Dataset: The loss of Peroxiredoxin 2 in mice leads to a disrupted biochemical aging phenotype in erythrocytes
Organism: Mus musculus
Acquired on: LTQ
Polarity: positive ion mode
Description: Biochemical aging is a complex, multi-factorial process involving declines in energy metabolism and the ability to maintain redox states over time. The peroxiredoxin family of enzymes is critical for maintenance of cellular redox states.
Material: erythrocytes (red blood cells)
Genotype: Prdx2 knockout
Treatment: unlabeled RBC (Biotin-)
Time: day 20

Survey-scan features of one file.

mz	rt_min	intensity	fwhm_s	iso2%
209.3	0.15	1.5e4	12	-
394.4	0.17	5.2e4	3	-
411.8	0.25	1.6e4	5	-
411.9	0.31	1.5e4	7	-
394.4	0.32	7.6e4	4	-
394.4	0.50	4.8e4	9	-
411.5	0.50	1.4e4	7	-
180.1	0.53	3.2e4	4	-
162.1	0.53	1.2e4	4	-
167.0	0.53	8.7e4	4	-
164.9	0.53	7.5e4	4	-
139.0	0.53	5.5e4	4	-
163.0	0.53	2.7e4	4	-
178.9	0.53	2.7e4	4	-
120.2	0.53	2.2e4	4	-
132.2	0.53	1.1e4	4	-
119.0	0.54	8.8e4	4	-
138.2	0.54	2.9e4	4	-
299.2	0.54	1.7e4	7	-
166.1	0.55	6.7e4	3	-
149.0	0.55	4.9e4	4	-
234.1	0.55	4.8e4	4	-
136.2	0.56	3.1e4	5	-
164.1	0.56	3.0e4	5	-
104.3	0.56	2.0e4	4	-
136.9	0.56	8.2e4	4	-
150.3	0.56	6.1e4	4	-
215.1	0.57	1.7e4	5	-
145.1	0.58	3.1e4	8	-
255.1	0.58	2.3e4	6	-
388.8	0.58	1.6e4	2	-
372.9	0.58	1.5e4	2	-
140.1	0.58	1.2e4	4	-
223.1	0.59	3.8e4	9	-
173.1	0.59	3.6e4	16	-
239.1	0.59	1.6e4	4	-
159.1	0.60	4.5e4	6	-
155.0	0.60	3.4e4	6	-
221.0	0.60	1.7e4	5	-
298.2	0.60	6.3e4	6	-
462.8	0.60	4.1e4	4	-
328.9	0.60	2.5e4	5	-
765.6	0.60	1.5e4	2	-
478.7	0.61	8.1e4	5	-
446.8	0.61	2.0e4	4	-
259.9	0.61	1.3e4	5	-
732.4	0.62	5.3e4	4	-
582.7	0.62	1.2e4	4	-
630.6	0.62	7.2e4	4	-
433.2	0.62	5.2e4	5	-
530.6	0.62	3.6e4	5	-
276.1	0.62	2.8e4	3	-
632.6	0.62	2.8e4	2	-
700.6	0.62	1.2e4	3	-
714.5	0.63	6.2e4	5	-
460.6	0.63	3.8e4	3	-
682.5	0.63	3.2e4	4	-
784.5	0.63	2.2e4	2	-
773.4	0.63	1.8e4	3	-
806.7	0.63	1.7e4	3	-
772.5	0.63	1.7e4	3	-
827.0	0.63	1.6e4	2	-
873.5	0.63	1.5e4	3	-
975.5	0.63	1.4e4	2	-
710.8	0.63	1.2e4	4	-
931.5	0.63	1.1e4	3	-
821.2	0.63	1.1e4	3	-
664.5	0.63	7.6e4	2	27
694.4	0.63	7.0e4	4	-
830.3	0.63	6.6e4	2	-
496.7	0.63	6.0e4	4	22
696.4	0.63	5.8e4	2	-
848.3	0.63	5.4e4	3	-
798.4	0.63	5.3e4	4	-
626.4	0.63	5.2e4	2	-
846.3	0.63	5.1e4	3	-
714.0	0.63	5.0e4	3	-
527.9	0.63	4.5e4	2	-
882.4	0.63	4.4e4	2	-
544.6	0.63	4.2e4	3	-
564.6	0.63	3.7e4	4	-
412.7	0.63	3.7e4	4	-
898.4	0.63	3.6e4	2	-
698.5	0.63	3.6e4	4	-
780.3	0.63	3.4e4	2	-
579.9	0.63	3.3e4	3	-
731.4	0.63	3.2e4	3	-
797.6	0.63	2.9e4	3	-
480.7	0.63	2.9e4	4	-
716.5	0.63	2.9e4	4	-
629.3	0.63	2.7e4	4	-
378.7	0.63	2.7e4	5	-
598.5	0.63	2.6e4	4	-
884.4	0.63	2.5e4	3	-
655.5	0.63	2.5e4	2	-
834.3	0.63	2.4e4	3	-
750.5	0.63	2.4e4	4	-
934.5	0.63	2.3e4	2	-
932.5	0.63	1.9e4	2	-
818.4	0.63	1.9e4	3	-
807.4	0.63	1.9e4	3	-
229.1	0.63	1.7e4	5	-
925.4	0.63	1.7e4	1	-
875.4	0.63	1.7e4	2	-
806.2	0.63	1.6e4	4	-
880.4	0.63	1.4e4	3	-
957.4	0.63	1.3e4	1	-
890.7	0.63	1.2e4	1	-
788.5	0.63	1.2e4	3	-
720.5	0.63	1.2e4	2	-
842.8	0.63	1.1e4	3	-
680.4	0.64	8.5e4	3	-
542.5	0.64	8.4e4	3	-
814.4	0.64	8.4e4	3	-
444.6	0.64	8.2e4	4	-
344.8	0.64	8.0e4	4	-
528.6	0.64	7.8e4	3	-
612.4	0.64	7.6e4	3	-
580.5	0.64	7.5e4	4	-
310.9	0.64	7.4e4	4	-
762.3	0.64	7.4e4	4	-
816.4	0.64	6.8e4	3	-
376.7	0.64	6.8e4	3	-
764.4	0.64	6.6e4	2	-
648.6	0.64	6.0e4	4	-
832.4	0.64	5.9e4	2	-
748.4	0.64	5.8e4	3	-
766.4	0.64	5.7e4	1	-
295.0	0.64	5.7e4	3	-
546.6	0.64	5.5e4	4	-
782.4	0.64	5.4e4	2	-
671.4	0.64	5.4e4	1	-
261.0	0.64	5.3e4	5	-
900.2	0.64	4.5e4	2	-
211.1	0.64	4.3e4	4	-
778.3	0.64	3.9e4	2	-
614.5	0.64	3.9e4	4	-
866.5	0.64	3.9e4	4	-
857.9	0.64	3.8e4	3	-
779.8	0.64	3.6e4	2	-
722.5	0.64	3.6e4	2	-
628.2	0.64	3.6e4	3	-
800.4	0.64	3.4e4	2	-
823.5	0.64	3.3e4	2	-
914.3	0.64	3.2e4	4	-
443.9	0.64	3.2e4	3	-
704.8	0.64	3.1e4	3	-
710.4	0.64	2.4e4	3	-
916.4	0.64	2.4e4	2	-
603.3	0.64	2.4e4	3	-
362.8	0.64	2.4e4	5	-
690.4	0.64	2.4e4	2	-
865.4	0.64	2.3e4	3	-
796.4	0.64	2.3e4	2	-
673.5	0.64	2.2e4	2	-
670.3	0.64	2.0e4	3	-
770.8	0.64	1.9e4	2	-
757.0	0.64	1.7e4	3	-
616.6	0.64	1.7e4	2	-
619.8	0.64	1.6e4	2	-
841.5	0.64	1.6e4	3	-
479.7	0.64	1.5e4	5	-
687.1	0.64	1.5e4	3	-
668.6	0.64	1.5e4	3	-
502.6	0.64	1.5e4	4	-
640.1	0.64	1.4e4	3	-
739.7	0.64	1.4e4	2	-
638.1	0.64	1.4e4	3	-
791.5	0.64	1.4e4	3	-
708.5	0.64	1.4e4	4	-
862.5	0.64	1.3e4	4	-
757.6	0.64	1.3e4	3	-
560.5	0.64	1.2e4	3	-
213.1	0.65	8.2e4	1	-
417.4	0.65	5.6e4	5	-
297.0	0.65	4.8e4	1	-
532.5	0.65	3.4e4	3	-
548.7	0.65	3.0e4	2	-
654.5	0.65	2.9e4	3	-
642.6	0.65	2.8e4	2	-
516.6	0.65	2.8e4	2	-
752.3	0.65	2.7e4	2	-
253.2	0.65	2.6e4	2	-
652.0	0.65	2.4e4	2	-
631.6	0.65	2.3e4	2	-
712.2	0.65	2.3e4	3	-
684.1	0.65	2.3e4	2	-
634.7	0.65	2.2e4	2	-
537.9	0.65	2.2e4	1	-
713.2	0.65	2.1e4	2	-
706.6	0.65	2.1e4	3	-
555.7	0.65	2.1e4	1	-
636.4	0.65	2.1e4	2	-
238.2	0.65	2.1e4	2	-
826.4	0.65	2.0e4	3	-
624.7	0.65	2.0e4	3	-
500.9	0.65	2.0e4	1	-
852.2	0.65	2.0e4	1	-
657.6	0.65	2.0e4	1	-
448.7	0.65	1.9e4	3	-
